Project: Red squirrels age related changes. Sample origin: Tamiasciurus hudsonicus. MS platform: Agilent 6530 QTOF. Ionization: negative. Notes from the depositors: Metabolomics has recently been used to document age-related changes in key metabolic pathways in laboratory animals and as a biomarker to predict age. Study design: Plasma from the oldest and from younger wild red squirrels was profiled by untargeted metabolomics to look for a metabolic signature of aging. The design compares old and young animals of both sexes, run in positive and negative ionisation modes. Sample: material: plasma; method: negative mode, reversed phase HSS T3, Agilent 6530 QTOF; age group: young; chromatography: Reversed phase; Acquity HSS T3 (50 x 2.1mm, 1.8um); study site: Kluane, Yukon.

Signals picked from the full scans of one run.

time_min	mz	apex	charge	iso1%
21.85	347.103	2.2e3	-	-
21.85	578.330	1.8e3	-	-
21.85	455.165	1.8e3	-	-
21.85	967.583	1.6e3	1	59
21.85	277.130	1.6e3	-	-
21.86	361.206	9.9e3	1	21
21.86	359.114	8.0e3	1	19
21.86	620.275	6.6e3	1	25
21.86	120.996	5.5e3	-	-
21.86	688.261	1.8e3	-	-
21.87	526.315	1.0e4	1	34
21.87	634.245	8.1e3	1	45
21.87	243.196	8.0e3	1	14
21.87	648.261	6.8e3	1	40
21.87	502.293	6.6e3	1	48
21.87	698.292	4.4e3	1	34
21.87	878.523	4.4e3	1	49
21.87	812.543	3.4e3	1	66
21.87	284.225	2.9e3	-	-
21.87	516.289	1.6e3	-	-
21.87	497.291	5.2e3	-	-
21.87	946.616	4.2e3	1	55
21.87	512.224	1.7e3	-	-
21.88	465.288	4.6e3	1	32
21.88	882.545	3.5e3	1	58
21.88	950.547	1.7e3	-	-
21.89	991.579	9.0e3	1	55
21.89	411.070	8.8e3	1	25
21.89	449.153	4.1e3	1	35
21.89	663.317	4.0e3	1	43
21.89	542.252	3.2e3	-	-
21.89	860.402	1.9e3	1	58
21.90	693.183	5.2e3	1	45
21.90	311.218	4.8e3	-	-
21.90	807.509	3.9e3	1	42
21.90	401.041	3.4e3	1	26
21.90	574.188	1.8e3	-	-
21.91	743.272	1.1e4	1	40
21.91	852.469	5.2e3	1	51
21.91	269.211	2.9e3	-	-
21.91	874.462	2.6e3	-	-
21.92	697.431	8.6e3	1	35
21.92	496.103	5.5e3	-	-
21.92	416.167	5.3e3	-	-
21.92	675.363	4.9e3	1	49
21.92	73.030	4.9e3	-	-
21.92	380.198	4.3e3	-	-
21.92	513.177	3.7e3	-	-
21.92	531.136	3.2e3	1	38
21.92	237.187	2.4e3	-	-
21.92	475.134	2.2e3	-	-
21.92	497.017	2.2e3	-	-
21.92	506.131	2.0e3	-	-
21.92	765.412	2.0e3	-	-
21.92	346.203	1.8e3	-	-
21.92	424.109	1.8e3	-	-
21.92	870.518	1.2e4	1	45
21.92	790.557	5.1e3	1	52
21.92	357.263	4.7e3	-	-
21.92	582.264	2.6e3	1	58
21.92	546.287	2.6e3	1	47
21.92	924.498	2.5e3	-	-
21.92	422.110	2.2e3	-	-
21.92	507.151	2.1e3	-	-
21.92	427.199	2.0e3	-	-
21.92	438.166	1.9e3	-	-
21.92	610.252	1.7e3	-	-
21.92	517.118	1.6e3	-	-
21.92	771.409	1.6e3	-	-
21.93	528.287	7.2e3	-	-
21.93	271.227	5.2e3	1	19
21.93	727.448	5.1e3	1	45
21.93	285.242	3.9e3	-	-
21.93	530.284	2.9e3	1	43
21.93	749.427	2.5e3	1	38
21.93	842.553	2.3e3	1	55
21.93	405.263	1.7e3	-	-
21.93	866.553	1.7e3	1	64
21.94	305.248	5.6e3	1	28
21.94	371.223	5.0e3	1	20
21.94	369.219	4.1e3	1	26
21.94	155.107	2.9e3	-	-
21.94	606.303	2.7e3	-	-
21.94	385.218	2.7e3	-	-
21.95	309.173	7.9e3	1	16
21.95	467.306	5.3e3	-	-
21.95	497.298	2.5e3	-	-
21.95	727.546	2.3e3	-	-
21.96	431.295	1.2e4	-	-
21.96	465.294	5.2e3	1	34
21.96	430.305	5.0e3	-	-
21.96	293.215	2.6e3	-	-
21.96	338.983	1.8e3	-	-
21.97	479.333	3.3e3	1	44
21.97	453.314	2.4e3	-	-
21.97	102.935	1.7e3	-	-
21.97	487.304	5.6e3	-	-
21.97	328.163	1.8e3	-	-
21.98	451.305	2.8e3	1	36
21.98	331.206	2.2e3	-	-
21.98	469.308	2.0e3	-	-
21.99	816.565	7.5e3	-	-
21.99	449.294	2.8e3	-	-
21.99	768.294	2.1e3	-	-
21.99	690.278	2.1e3	-	-
21.99	896.530	1.6e3	-	-
22.00	249.150	1.1e4	1	17
22.00	636.261	8.2e3	1	47
22.00	622.291	6.8e3	1	32
22.00	700.306	6.7e3	1	29
22.00	694.289	3.0e3	-	-
22.00	363.220	2.2e3	-	-
22.00	712.263	1.7e3	-	-
22.01	650.277	8.7e3	1	40
22.01	504.310	5.9e3	1	37
22.01	447.310	3.1e3	-	-
22.01	868.569	1.7e3	1	58
22.02	836.542	3.2e3	1	42
22.02	179.056	2.3e3	-	-
22.02	257.210	1.7e3	-	-
22.02	317.212	1.1e4	1	21
22.02	995.612	1.0e4	1	52
22.02	383.225	1.0e4	-	-
22.02	856.569	2.3e3	-	-
22.02	479.323	1.8e3	-	-
22.03	516.287	1.0e4	1	29
22.03	544.268	6.0e3	-	-
22.03	325.237	4.2e3	-	-
22.03	173.927	4.0e3	-	-
22.03	129.936	3.3e3	-	-
22.03	860.544	1.7e3	-	-
22.03	880.570	1.7e3	1	57
22.04	144.923	1.2e4	1	15
22.04	380.258	9.5e3	-	-
22.04	381.261	5.2e3	1	24
22.04	674.276	3.6e3	1	42
22.04	660.262	3.6e3	1	50
22.04	646.291	3.3e3	1	31
22.04	957.594	3.0e3	1	59
22.04	314.120	2.7e3	-	-
22.04	119.908	2.1e3	-	-
22.04	132.868	1.6e3	-	-
22.05	594.303	4.2e3	1	46
22.05	602.303	2.6e3	-	-
22.05	724.306	2.6e3	1	40
22.05	438.268	2.2e3	-	-
22.05	576.204	1.9e3	1	45
22.05	981.595	1.7e3	1	58
22.06	568.269	4.4e3	1	33
22.06	460.363	3.2e3	-	-
22.06	450.332	3.0e3	-	-
22.06	347.258	2.8e3	-	-
22.06	373.094	2.8e3	-	-
22.06	498.322	2.4e3	1	44
22.06	163.897	2.3e3	-	-
22.06	584.278	1.9e3	-	-
22.06	461.261	1.7e3	-	-
22.07	361.239	3.4e3	1	26
22.07	582.266	3.3e3	-	-
22.07	558.240	2.0e3	-	-
22.07	248.961	1.8e3	-	-
22.07	600.208	1.8e3	-	-
22.07	407.288	7.6e3	1	28
22.07	552.328	3.7e3	1	43
22.07	128.950	2.5e3	-	-
22.07	678.241	2.4e3	1	61
22.07	463.307	2.0e3	-	-
22.08	469.319	1.1e4	1	25
22.09	271.228	4.3e3	1	19
22.09	357.264	3.9e3	1	27
22.09	465.312	2.0e3	-	-
22.09	98.940	1.7e3	-	-
22.10	435.312	7.9e3	1	32
22.10	333.227	3.6e3	-	-
22.10	461.318	2.4e3	-	-
22.10	854.550	2.1e3	-	-
22.10	379.266	1.9e3	-	-
22.10	421.294	1.8e3	1	39
22.10	535.326	1.7e3	-	-
22.11	622.295	5.6e3	-	-
22.11	700.307	4.9e3	1	36
22.11	269.212	4.4e3	1	21
22.11	694.289	2.4e3	1	31
22.11	830.510	2.2e3	1	68
22.12	650.278	8.4e3	1	44
22.12	636.263	7.2e3	1	45
22.12	401.291	6.9e3	1	27
22.12	816.571	4.1e3	-	-
22.12	365.232	3.7e3	-	-
22.12	227.202	3.4e3	-	-
22.12	486.343	3.4e3	-	-
22.12	868.572	2.2e3	-	-
22.12	504.311	9.6e3	1	33
22.12	669.423	2.3e3	1	43
22.12	225.187	1.8e3	-	-
22.12	699.434	1.7e3	-	-
22.13	955.709	1.0e4	-	-
22.13	957.712	5.6e3	-	-
22.13	701.449	4.8e3	1	43
22.13	382.182	3.1e3	-	-
22.13	213.186	2.8e3	-	-
22.13	447.189	2.0e3	-	-
22.14	621.507	7.0e3	1	43
22.14	399.187	2.6e3	-	-
22.14	283.228	2.4e3	-	-
22.14	403.251	2.4e3	1	27
22.14	821.592	1.7e3	-	-
22.15	279.228	1.7e3	-	-
22.16	386.199	3.8e3	-	-
22.16	674.278	2.5e3	-	-
22.16	467.325	2.5e3	1	42
22.17	953.565	5.4e3	1	58
22.17	479.317	3.9e3	-	-
22.17	576.204	3.5e3	1	36
22.17	528.310	3.4e3	1	34
22.18	977.563	7.0e3	1	60
22.18	410.141	4.9e3	1	27
22.18	249.186	4.0e3	-	-
22.18	441.320	3.1e3	1	29
22.18	600.206	2.2e3	1	39
22.18	490.298	1.7e3	-	-
22.18	794.591	9.5e3	1	53
22.18	431.312	8.5e3	1	31
22.18	544.269	5.4e3	-	-
22.18	295.228	4.4e3	1	25
22.18	568.271	4.1e3	1	38
22.18	577.372	2.6e3	-	-
22.19	480.314	4.8e3	1	43
22.19	487.300	2.1e3	-	-
22.19	792.568	2.1e3	-	-
22.20	608.320	1.1e4	-	-
22.20	333.220	7.8e3	1	22
22.20	365.265	7.2e3	1	39
22.20	351.254	5.5e3	1	29
22.20	225.185	4.8e3	-	-
22.20	626.278	4.8e3	1	38
22.20	947.618	2.4e3	1	51
22.20	173.927	2.0e3	-	-
22.21	453.298	5.2e3	-	-
22.21	546.320	3.6e3	-	-
22.21	570.322	2.1e3	-	-
22.21	844.578	2.1e3	1	59
22.22	349.238	8.7e3	1	25
22.22	700.307	2.4e3	1	39
22.22	305.247	2.3e3	-	-
22.22	331.263	2.2e3	-	-
22.22	870.583	1.7e3	1	52
22.22	894.585	1.7e3	1	71
22.23	375.254	8.6e3	1	29
22.23	257.212	5.3e3	-	-
22.23	281.172	3.9e3	-	-
22.23	622.292	3.1e3	-	-
22.23	342.115	2.8e3	-	-
22.23	464.286	2.5e3	-	-
22.23	259.193	1.7e3	-	-
22.23	332.086	1.7e3	-	-
22.23	323.174	3.5e3	1	22
22.23	433.290	2.6e3	-	-
22.23	325.189	1.8e3	-	-
22.23	328.160	1.7e3	2	45
22.24	134.892	3.5e3	-	-
22.24	128.950	2.2e3	-	-
22.24	503.316	2.1e3	-	-
22.24	465.311	1.9e3	-	-
22.24	132.941	1.9e3	-	-
22.24	98.939	1.6e3	-	-
22.25	580.316	6.4e3	-	-
22.25	131.944	5.6e3	-	-
22.25	882.586	4.7e3	1	54
22.25	174.957	2.6e3	-	-
22.25	117.928	1.8e3	-	-
22.26	319.265	8.7e3	1	28
22.26	144.923	8.5e3	-	-
22.26	385.237	8.2e3	-	-
22.26	399.235	6.1e3	-	-
22.26	381.260	4.2e3	1	27
22.26	174.955	3.5e3	-	-
22.26	658.334	3.2e3	1	39
22.26	379.158	2.9e3	-	-
22.26	908.601	2.7e3	1	50
22.26	582.318	2.6e3	1	46
22.26	401.230	2.3e3	-	-
22.26	285.211	2.1e3	-	-
22.26	145.926	1.9e3	-	-
22.26	463.180	1.7e3	-	-
22.26	248.960	1.7e3	-	-
22.27	361.238	2.4e3	-	-
22.27	523.361	1.9e3	-	-
22.27	880.568	1.8e3	-	-
22.28	577.375	1.0e4	-	-
22.28	598.292	4.9e3	-	-
22.28	676.306	4.5e3	1	39
22.28	834.586	4.0e3	-	-
22.28	469.346	2.6e3	-	-
22.28	600.291	1.9e3	-	-
22.28	666.279	1.6e3	-	-
22.28	376.156	1.1e4	1	27
22.28	626.277	9.6e3	1	37
22.28	614.347	8.0e3	1	33
22.28	612.262	6.8e3	1	45
22.28	461.325	6.0e3	1	36
22.28	487.295	5.1e3	1	29
22.28	502.293	4.5e3	-	-
22.28	426.172	3.3e3	-	-
22.28	904.604	2.9e3	1	56
22.28	511.299	2.6e3	-	-
22.28	808.505	2.1e3	-	-
22.28	670.291	1.9e3	-	-
22.29	792.577	1.0e4	1	50
22.29	629.518	3.3e3	1	42
22.29	697.414	3.1e3	-	-
22.29	643.532	2.1e3	1	58
22.30	481.318	4.2e3	1	27
22.30	697.421	2.7e3	1	52
22.30	397.170	1.9e3	-	-
22.31	526.295	1.0e4	-	-
22.32	271.228	7.3e3	1	20
22.32	597.447	1.8e3	-	-
22.33	631.476	6.3e3	1	48
22.33	645.492	5.7e3	1	50
22.33	295.228	6.9e3	1	22
22.33	389.269	6.8e3	1	25
22.33	520.268	2.3e3	-	-
22.33	822.586	1.8e3	-	-
22.33	884.601	1.8e3	-	-
22.33	821.562	1.6e3	-	-
22.34	806.502	1.1e4	1	49
22.34	973.626	6.6e3	1	51
22.34	413.272	3.1e3	1	45
22.35	499.307	6.1e3	-	-
22.35	997.625	3.7e3	1	66
22.35	353.202	3.4e3	-	-
22.35	598.290	3.2e3	-	-
22.35	926.640	2.9e3	1	59
22.35	800.511	2.6e3	1	45
22.35	844.550	2.5e3	1	50
22.35	500.304	2.2e3	1	34
22.35	514.242	1.9e3	-	-
22.35	546.284	1.7e3	-	-
22.35	512.341	1.6e3	-	-
22.36	325.275	1.2e4	1	28
22.36	423.311	6.0e3	1	34
22.36	676.301	5.1e3	-	-
22.36	319.193	2.3e3	-	-
22.36	322.177	2.3e3	-	-
22.36	313.269	2.2e3	-	-
22.36	342.266	2.1e3	-	-
22.36	976.652	1.6e3	-	-
22.37	658.335	9.5e3	1	35
22.37	856.517	5.4e3	1	69
22.37	460.287	3.2e3	-	-
22.37	662.277	2.4e3	1	53
22.37	461.318	2.1e3	1	34
22.37	850.527	1.9e3	1	51
22.37	470.264	1.8e3	-	-
22.37	648.308	1.8e3	-	-
22.37	505.345	1.7e3	-	-
22.38	463.337	8.4e3	-	-
22.38	365.268	4.9e3	1	26
22.38	578.347	3.3e3	1	48
22.38	325.183	1.7e3	-	-
22.38	163.896	1.7e3	-	-
22.38	409.305	8.0e3	-	-
22.38	682.334	7.2e3	1	38
22.38	367.243	5.5e3	-	-
22.38	880.517	4.4e3	1	63
22.38	379.155	3.7e3	-	-
22.38	407.281	3.5e3	-	-
22.38	447.309	3.4e3	1	38
22.38	700.294	2.5e3	-	-
22.38	369.244	2.3e3	-	-
22.38	241.216	2.2e3	-	-
22.38	744.295	1.7e3	-	-
22.38	750.319	1.7e3	-	-
22.38	605.436	1.6e3	-	-
22.39	550.352	6.6e3	1	36
22.39	341.270	5.5e3	-	-
22.39	381.261	4.7e3	1	34
22.39	373.166	3.4e3	1	25
22.39	481.336	2.5e3	-	-
22.39	174.954	2.2e3	-	-
22.39	375.255	2.0e3	-	-
22.40	451.313	5.8e3	-	-
22.40	239.201	4.8e3	1	20
22.40	594.283	3.0e3	-	-
22.40	173.927	2.3e3	-	-
22.40	544.318	1.9e3	-	-
22.40	134.865	1.6e3	-	-
22.41	826.527	6.1e3	1	42
22.41	129.936	2.2e3	-	-
22.42	652.293	8.3e3	-	-
22.43	506.327	9.9e3	1	30
22.43	764.525	1.6e3	1	49
22.44	400.214	8.5e3	-	-
22.44	421.210	2.4e3	1	42
22.44	717.511	1.6e3	1	51
22.45	546.286	8.2e3	-	-
22.45	906.587	6.6e3	1	58
22.45	653.297	3.8e3	1	33
22.45	957.599	3.0e3	-	-
